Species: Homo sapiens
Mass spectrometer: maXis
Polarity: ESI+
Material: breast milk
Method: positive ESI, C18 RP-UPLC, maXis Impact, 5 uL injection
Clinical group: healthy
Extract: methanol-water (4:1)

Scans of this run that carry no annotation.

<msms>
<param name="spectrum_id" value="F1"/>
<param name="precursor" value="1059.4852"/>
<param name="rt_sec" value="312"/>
<mz>169.1358 183.1485 198.1259 203.1232 205.1195 211.1428 226.1179 231.1190 257.1263 318.1500 323.1759 339.1975 340.1667 410.2436 436.2453 511.2845 578.3123 624.3642</mz>
<intensity>0.15 0.38 0.19 0.21 0.21 0.54 1.00 0.16 0.15 0.16 0.22 0.16 0.16 0.15 0.29 0.15 0.18 0.30</intensity>
</msms>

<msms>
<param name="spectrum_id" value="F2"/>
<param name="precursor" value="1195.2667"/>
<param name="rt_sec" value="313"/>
<mz>183.1489 185.0925 198.1247 211.1453 226.1191 268.1284 286.1405 309.1562 323.1711 327.1683 339.2019 371.2295 381.2164 399.2232 436.2526 598.3001 624.3679 1143.6494</mz>
<intensity>0.41 0.20 0.18 0.31 1.00 0.60 0.56 0.24 0.34 0.28 0.24 0.29 0.36 0.45 0.47 0.29 0.25 0.20</intensity>
</msms>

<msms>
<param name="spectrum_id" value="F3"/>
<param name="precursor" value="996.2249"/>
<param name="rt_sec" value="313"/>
<mz>169.1331 183.1495 198.1242 211.1431 226.1193 226.1539 268.1290 286.1411 323.1705 354.1778 381.2133 399.2240 436.2544 453.2456 511.2846 624.3751 625.3716 697.3705</mz>
<intensity>0.20 0.56 0.21 0.39 1.00 0.23 0.31 0.26 0.32 0.36 0.45 0.22 0.26 0.19 0.26 0.23 0.18 0.19</intensity>
</msms>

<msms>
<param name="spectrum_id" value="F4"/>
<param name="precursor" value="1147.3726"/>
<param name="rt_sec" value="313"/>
<mz>155.1197 183.1485 203.1219 211.1408 226.1196 261.1186 323.1698 325.1807 327.1667 354.1771 436.2544 470.2399 598.3005 697.3685 784.9498 1059.6129 1143.6377 1144.6510</mz>
<intensity>0.23 0.63 0.81 0.69 1.00 0.31 0.37 0.23 0.28 0.27 0.52 0.24 0.26 0.34 0.26 0.29 0.32 0.23</intensity>
</msms>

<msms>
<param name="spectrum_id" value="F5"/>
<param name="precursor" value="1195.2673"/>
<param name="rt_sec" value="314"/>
<mz>183.1487 198.1226 211.1429 226.1186 226.1564 257.1255 268.1291 286.1412 327.1640 381.2115 399.2243 436.2534 507.2264 511.2896 862.4791 1059.6161 1060.6195 1143.6475</mz>
<intensity>0.44 0.34 0.40 1.00 0.31 0.28 0.46 0.49 0.23 0.58 0.40 0.47 0.35 0.24 0.24 0.26 0.27 0.29</intensity>
</msms>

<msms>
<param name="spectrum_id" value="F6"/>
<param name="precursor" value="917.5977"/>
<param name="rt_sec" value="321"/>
<mz>110.0714 183.1511 197.1296 198.1243 211.1452 212.1434 226.1180 228.1329 242.1503 245.1275 323.1703 354.1849 436.2532 533.3104 598.2933 640.3813 698.3700 905.4754</mz>
<intensity>0.28 0.63 0.38 0.25 0.38 0.22 1.00 0.22 0.24 0.22 0.46 0.24 0.24 0.26 0.22 0.27 0.23 0.21</intensity>
</msms>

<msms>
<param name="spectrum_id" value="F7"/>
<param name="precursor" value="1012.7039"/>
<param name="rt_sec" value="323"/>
<mz>115.0843 130.0544 136.0765 169.1331 183.1509 198.1254 211.1476 226.1176 245.1226 309.1570 340.1884 354.1753 436.2570 448.2269 453.2462 624.3779 663.4031 862.4570</mz>
<intensity>0.18 0.14 0.15 0.23 0.37 0.17 0.17 1.00 0.18 0.15 0.17 0.16 0.17 0.22 0.20 0.19 0.15 0.15</intensity>
</msms>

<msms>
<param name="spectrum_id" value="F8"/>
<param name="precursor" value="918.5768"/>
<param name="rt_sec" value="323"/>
<mz>169.1354 183.1477 197.1267 198.1236 211.1437 217.1355 226.1207 233.1296 252.1043 294.1781 323.1674 324.2275 339.2046 354.1767 436.2588 453.2449 624.3699 697.3759</mz>
<intensity>0.21 0.39 0.19 0.21 0.21 0.32 1.00 0.19 0.19 0.23 0.26 0.18 0.20 0.25 0.22 0.22 0.34 0.19</intensity>
</msms>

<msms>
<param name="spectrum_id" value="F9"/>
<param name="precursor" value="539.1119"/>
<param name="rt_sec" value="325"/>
<mz>258.9707 284.9230 298.8995 308.1087 323.0643 362.0879 371.4410 373.0890 406.1457 438.0966 439.0771 466.1082 467.1061 480.1002 481.1069 482.0980 483.0978 539.1106</mz>
<intensity>0.07 0.10 0.08 0.07 0.08 0.08 0.08 0.07 0.07 0.07 0.15 0.08 0.07 0.22 0.12 0.06 0.08 1.00</intensity>
</msms>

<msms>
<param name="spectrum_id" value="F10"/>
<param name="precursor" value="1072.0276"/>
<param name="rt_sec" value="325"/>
<mz>183.1501 184.1531 197.1287 198.1230 211.1400 226.1204 268.1648 309.1528 323.1706 342.1841 356.1941 436.2484 453.2424 598.2940 624.3806 776.4636 862.4781 873.5659</mz>
<intensity>0.49 0.25 0.30 0.40 0.32 1.00 0.19 0.23 0.41 0.17 0.21 0.32 0.18 0.21 0.23 0.17 0.18 0.19</intensity>
</msms>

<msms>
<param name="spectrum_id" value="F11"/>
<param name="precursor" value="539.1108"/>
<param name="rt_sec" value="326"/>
<mz>227.0148 271.1765 333.9023 337.9224 344.8888 346.0232 408.0974 422.0868 424.9621 449.1505 450.0946 455.0828 465.1102 480.0955 483.0992 497.4460 513.0891 539.1108</mz>
<intensity>0.09 0.07 0.07 0.09 0.07 0.07 0.08 0.11 0.10 0.10 0.18 0.08 0.07 0.07 0.09 0.07 0.07 1.00</intensity>
</msms>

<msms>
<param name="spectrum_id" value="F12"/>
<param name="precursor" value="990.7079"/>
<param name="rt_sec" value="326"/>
<mz>86.0976 169.1305 183.1507 198.1243 211.1452 226.1191 227.1189 245.1277 323.1691 327.1631 354.1757 436.2567 453.2490 511.2821 598.3038 624.3654 640.8931 753.4399</mz>
<intensity>0.19 0.20 0.52 0.24 0.41 1.00 0.16 0.19 0.26 0.19 0.26 0.45 0.16 0.22 0.25 0.25 0.19 0.20</intensity>
</msms>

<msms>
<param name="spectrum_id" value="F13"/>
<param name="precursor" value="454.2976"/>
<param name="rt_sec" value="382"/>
<mz>85.1046 109.0713 109.1182 124.0879 126.1372 202.0753 240.2442 242.9328 254.8122 282.2744 287.9307 297.0031 299.0293 313.2756 314.2843 315.2791 329.8767 339.2056</mz>
<intensity>0.07 0.07 0.07 0.07 0.07 0.07 0.06 0.06 0.06 0.12 0.07 0.06 0.06 1.00 0.14 0.09 0.09 0.06</intensity>
</msms>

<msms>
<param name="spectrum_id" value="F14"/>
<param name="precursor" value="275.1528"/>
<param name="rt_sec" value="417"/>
<mz>102.9121 102.9270 110.9811 131.0018 151.0260 155.0027 160.0230 165.0049 187.0558 201.0566 210.0755 214.8945 221.1130 239.1338 240.1387 257.1421 259.1519 275.1525</mz>
<intensity>0.04 0.03 0.03 0.06 0.03 0.05 0.03 0.03 0.03 0.03 0.03 0.04 0.04 0.17 0.05 0.24 0.04 1.00</intensity>
</msms>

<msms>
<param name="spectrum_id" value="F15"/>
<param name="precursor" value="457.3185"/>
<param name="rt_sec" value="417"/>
<mz>141.0727 166.9862 194.9426 239.1320 257.1418 275.1526 275.2124 276.1600 277.1607 277.1877 293.1652 294.1652 297.1382 298.0137 303.1035 311.1737 346.1330 378.1068</mz>
<intensity>0.04 0.04 0.05 0.21 0.21 1.00 0.05 0.08 0.04 0.10 0.38 0.06 0.04 0.04 0.04 0.04 0.04 0.04</intensity>
</msms>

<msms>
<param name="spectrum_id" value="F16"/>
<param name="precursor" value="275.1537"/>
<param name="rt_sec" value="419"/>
<mz>165.0137 175.1228 183.0840 194.9807 196.8528 197.0813 201.0397 213.0991 223.1536 231.1470 239.1308 257.1442 275.1554</mz>
<intensity>0.04 0.05 0.03 0.06 0.03 0.04 0.04 0.05 0.06 0.04 0.32 0.28 1.00</intensity>
</msms>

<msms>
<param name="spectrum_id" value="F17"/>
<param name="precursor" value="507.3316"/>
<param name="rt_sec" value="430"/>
<mz>127.0319 131.0711 200.0944 215.9627 260.9747 302.9983 303.0815 343.0156 360.9612 367.3345 398.7115 403.6711 421.2200 443.1660 443.2531 461.2683 462.2711 507.3285</mz>
<intensity>0.07 0.07 0.06 0.06 0.06 0.07 0.06 0.08 0.07 0.16 0.07 0.06 0.08 0.07 0.07 0.12 0.07 1.00</intensity>
</msms>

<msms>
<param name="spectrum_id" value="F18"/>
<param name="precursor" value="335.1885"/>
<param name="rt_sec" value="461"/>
<mz>131.0001 140.9880 146.9965 154.9946 157.0133 163.0024 170.9950 174.9906 178.9851 185.0119 189.0039 203.0238 245.1054 317.1798 318.1825 329.1148 333.1494 335.1895</mz>
<intensity>0.15 0.10 0.10 0.11 0.11 0.12 0.11 0.12 0.09 0.12 0.20 0.10 0.09 1.00 0.22 0.13 0.14 0.99</intensity>
</msms>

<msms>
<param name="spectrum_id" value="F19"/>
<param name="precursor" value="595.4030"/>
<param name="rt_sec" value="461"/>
<mz>317.1793 318.1814 319.1866 335.1898 336.1911 337.2028 354.2043</mz>
<intensity>0.68 0.08 0.04 1.00 0.13 0.06 0.02</intensity>
</msms>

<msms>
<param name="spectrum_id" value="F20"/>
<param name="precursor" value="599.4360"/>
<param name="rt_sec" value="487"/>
<mz>319.1937 320.1998 321.2274 337.2047 338.2095 339.2110 355.2148 356.2220</mz>
<intensity>0.23 0.04 0.02 1.00 0.14 0.05 0.14 0.03</intensity>
</msms>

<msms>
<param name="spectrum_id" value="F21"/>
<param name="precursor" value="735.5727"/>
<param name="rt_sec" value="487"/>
<mz>156.9976 184.0730 185.0725 188.9426 276.1314 337.1076 337.1622 337.1993 339.0719 355.2153 376.3213 377.3205 379.2827 380.2842 381.2873 451.7089 497.3723 568.8718</mz>
<intensity>0.02 0.81 0.05 0.02 0.02 0.05 0.04 0.03 0.02 0.03 0.03 0.03 1.00 0.33 0.04 0.02 0.02 0.02</intensity>
</msms>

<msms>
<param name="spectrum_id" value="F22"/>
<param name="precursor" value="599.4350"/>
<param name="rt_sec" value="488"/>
<mz>319.1956 320.1963 321.2314 337.2062 338.2093 339.2096 355.2156 356.2212</mz>
<intensity>0.21 0.07 0.02 1.00 0.19 0.04 0.12 0.03</intensity>
</msms>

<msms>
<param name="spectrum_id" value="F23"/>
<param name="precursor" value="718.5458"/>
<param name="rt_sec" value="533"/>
<mz>184.0759 238.1376 239.2378 247.2445 265.2574 282.2939 308.2890 313.2737 338.3090 339.2870 420.2426 476.1230 494.4222 575.5050 577.5217 578.5236 579.5333 699.7638</mz>
<intensity>0.45 0.05 0.10 0.04 0.07 0.04 0.05 0.09 0.04 0.04 0.05 0.04 0.05 0.07 1.00 0.41 0.14 0.05</intensity>
</msms>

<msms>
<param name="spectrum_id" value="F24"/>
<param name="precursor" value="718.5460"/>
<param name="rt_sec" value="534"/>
<mz>111.1205 133.0869 173.0143 184.0748 239.2372 265.2549 282.2897 308.2911 313.2799 415.9459 515.5447 575.5226 576.5249 577.5217 578.5268 579.5101 579.5414 590.6345</mz>
<intensity>0.07 0.07 0.06 0.64 0.09 0.07 0.11 0.09 0.09 0.06 0.06 0.08 0.08 1.00 0.42 0.08 0.08 0.06</intensity>
</msms>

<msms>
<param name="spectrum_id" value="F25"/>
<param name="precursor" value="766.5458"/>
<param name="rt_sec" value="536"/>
<mz>120.9654 164.0080 182.0494 184.0742 185.0754 339.2961 341.3046 367.2220 603.5385 604.5383 625.5230 626.5294 627.5332 627.6137 628.5476 723.4913 763.5947 764.6299</mz>
<intensity>0.22 0.25 0.07 1.00 0.39 0.12 0.31 0.07 0.18 0.12 0.36 0.09 0.22 0.08 0.13 0.11 0.08 0.07</intensity>
</msms>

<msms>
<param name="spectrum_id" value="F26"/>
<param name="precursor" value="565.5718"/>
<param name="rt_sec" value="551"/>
<mz>157.1035 159.0796 171.1182 188.1052 197.1303 211.1507 217.1615 233.1438 249.0318 267.2680 281.2922 282.2787 283.2830 309.3282 310.3134 311.3132 327.3583 565.5713</mz>
<intensity>0.14 0.12 0.08 0.08 0.08 0.11 0.14 0.10 0.09 0.09 0.32 0.91 0.34 0.14 1.00 0.17 0.09 0.11</intensity>
</msms>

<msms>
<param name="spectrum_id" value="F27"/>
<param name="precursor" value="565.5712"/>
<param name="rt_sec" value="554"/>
<mz>119.0876 172.0603 172.1329 184.0744 237.0216 264.2656 281.2962 282.2799 283.2849 299.3058 300.3072 309.3305 310.3131 311.3169 312.9028 327.3364 328.3365 376.2291</mz>
<intensity>0.04 0.03 0.04 0.04 0.03 0.04 0.12 0.84 0.13 0.10 0.05 0.14 1.00 0.14 0.03 0.23 0.04 0.04</intensity>
</msms>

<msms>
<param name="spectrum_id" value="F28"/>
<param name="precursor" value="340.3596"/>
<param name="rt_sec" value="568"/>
<mz>88.0755 95.0875 111.0764 116.1198 121.0774 127.0443 149.1331 163.1468 179.0889 237.8815 252.1470 254.2857 257.2658 296.1100 338.1052 338.3460 340.3588</mz>
<intensity>0.16 0.08 0.06 0.05 0.07 0.06 0.10 0.05 0.04 0.04 0.04 0.08 0.05 0.07 0.05 0.09 1.00</intensity>
</msms>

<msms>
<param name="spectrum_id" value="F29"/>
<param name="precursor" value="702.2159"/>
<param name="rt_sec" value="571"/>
<mz>167.0567 184.0744 223.0638 225.0480 266.9982 285.0121 286.0068 299.0616 300.0643 303.0189 337.2793 355.0714 356.0751 359.0297 360.0321 371.1045 373.0820 429.0897</mz>
<intensity>0.18 0.89 0.49 0.17 0.12 0.26 0.13 0.75 0.21 0.15 0.15 1.00 0.23 0.63 0.15 0.30 0.16 0.29</intensity>
</msms>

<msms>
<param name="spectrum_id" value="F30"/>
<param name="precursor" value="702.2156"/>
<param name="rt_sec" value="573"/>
<mz>184.0734 223.0662 225.0447 281.0533 285.0114 299.0642 300.0650 301.0646 303.0186 337.2710 339.2995 341.0168 355.0709 356.0738 359.0302 360.0300 371.1075 429.0960</mz>
<intensity>0.95 0.39 0.27 0.15 0.29 0.48 0.14 0.14 0.15 0.12 0.15 0.13 1.00 0.38 0.30 0.13 0.14 0.26</intensity>
</msms>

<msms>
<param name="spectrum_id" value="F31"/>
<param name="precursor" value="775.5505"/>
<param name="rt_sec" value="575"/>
<mz>115.0765 175.1348 184.0734 185.0772 285.0302 313.2000 355.0638 389.2567 445.2781 447.2959 505.3321 563.3859 621.4186 631.5673 633.5756 679.4636 680.4627 737.5183</mz>
<intensity>0.10 0.13 1.00 0.14 0.08 0.14 0.10 0.17 0.09 0.15 0.16 0.23 0.11 0.11 0.10 0.13 0.09 0.08</intensity>
</msms>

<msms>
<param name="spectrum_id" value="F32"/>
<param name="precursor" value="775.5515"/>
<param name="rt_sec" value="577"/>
<mz>109.1044 115.0737 117.0910 175.1317 184.0743 184.1132 185.0779 233.1747 313.2085 331.2083 389.2445 447.2967 505.3312 506.3406 563.3765 621.4263 633.5969 737.5110</mz>
<intensity>0.08 0.11 0.13 0.08 1.00 0.11 0.12 0.09 0.08 0.09 0.08 0.18 0.12 0.07 0.10 0.09 0.09 0.08</intensity>
</msms>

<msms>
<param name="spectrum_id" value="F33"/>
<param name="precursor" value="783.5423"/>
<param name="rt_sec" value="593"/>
<mz>81.0876 125.0007 175.1352 184.0749 185.0793 265.2711 349.2678 417.2433 418.2534 474.2816 475.3052 533.3375 591.3900 644.4720 649.4125 650.4283 707.4644 708.4791</mz>
<intensity>0.07 0.07 0.21 1.00 0.15 0.08 0.11 0.21 0.15 0.09 0.15 0.10 0.15 0.08 0.14 0.08 0.17 0.10</intensity>
</msms>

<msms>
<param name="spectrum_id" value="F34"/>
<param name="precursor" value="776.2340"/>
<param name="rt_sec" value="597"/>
<mz>149.0471 167.0538 223.0652 225.0426 239.0968 281.0487 285.0107 299.0631 300.0605 301.0602 341.0174 355.0700 356.0724 357.0706 359.0304 371.1025 373.0849 429.0932</mz>
<intensity>0.13 0.13 0.29 0.19 0.16 0.16 0.28 0.60 0.20 0.16 0.15 1.00 0.31 0.28 0.34 0.22 0.12 0.16</intensity>
</msms>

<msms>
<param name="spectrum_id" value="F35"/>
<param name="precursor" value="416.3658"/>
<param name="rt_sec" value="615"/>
<mz>107.0494 121.0632 122.0742 123.0829 135.0828 150.0679 151.0762 152.0798 163.0769 163.1102 164.0819 173.0991 177.0890 191.1083 192.1138 205.1237 416.3660</mz>
<intensity>0.03 0.02 0.05 0.04 0.02 0.20 1.00 0.11 0.03 0.02 0.05 0.04 0.06 0.22 0.04 0.04 0.19</intensity>
</msms>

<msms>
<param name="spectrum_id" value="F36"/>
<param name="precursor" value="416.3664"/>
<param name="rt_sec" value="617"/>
<mz>107.0490 135.0799 149.0950 150.0674 151.0756 152.0797 163.0780 164.0807 164.1162 177.0918 179.1134 191.1082 205.1231 416.3660</mz>
<intensity>0.02 0.02 0.03 0.19 1.00 0.14 0.06 0.04 0.02 0.10 0.03 0.22 0.08 0.24</intensity>
</msms>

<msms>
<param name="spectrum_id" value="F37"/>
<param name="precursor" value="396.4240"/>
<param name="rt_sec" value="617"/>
<mz>134.0983 135.1208 287.0307 313.0423 394.3467 396.4203</mz>
<intensity>0.05 0.06 0.06 0.06 0.25 1.00</intensity>
</msms>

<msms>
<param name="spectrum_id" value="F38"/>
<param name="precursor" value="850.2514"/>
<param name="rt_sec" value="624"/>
<mz>223.0631 225.0464 281.0516 285.0169 297.0811 299.0641 300.0606 341.0120 341.0638 355.0694 356.0714 357.0743 359.0334 361.0269 371.0998 372.1003 373.0863 429.0863</mz>
<intensity>0.19 0.12 0.17 0.21 0.15 0.29 0.16 0.15 0.10 1.00 0.42 0.17 0.47 0.10 0.49 0.15 0.24 0.26</intensity>
</msms>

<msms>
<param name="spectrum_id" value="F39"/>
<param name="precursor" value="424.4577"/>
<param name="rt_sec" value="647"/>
<mz>85.1161 88.0786 107.0901 109.1003 116.9819 133.9758 152.9973 162.9804 173.0104 180.9886 200.2021 228.2297 256.2654 257.2677 284.2938 310.3040 422.3722 424.4515</mz>
<intensity>0.05 0.04 0.06 0.04 0.05 0.04 0.05 0.05 0.04 0.06 0.11 0.05 0.09 0.04 0.04 0.04 0.04 1.00</intensity>
</msms>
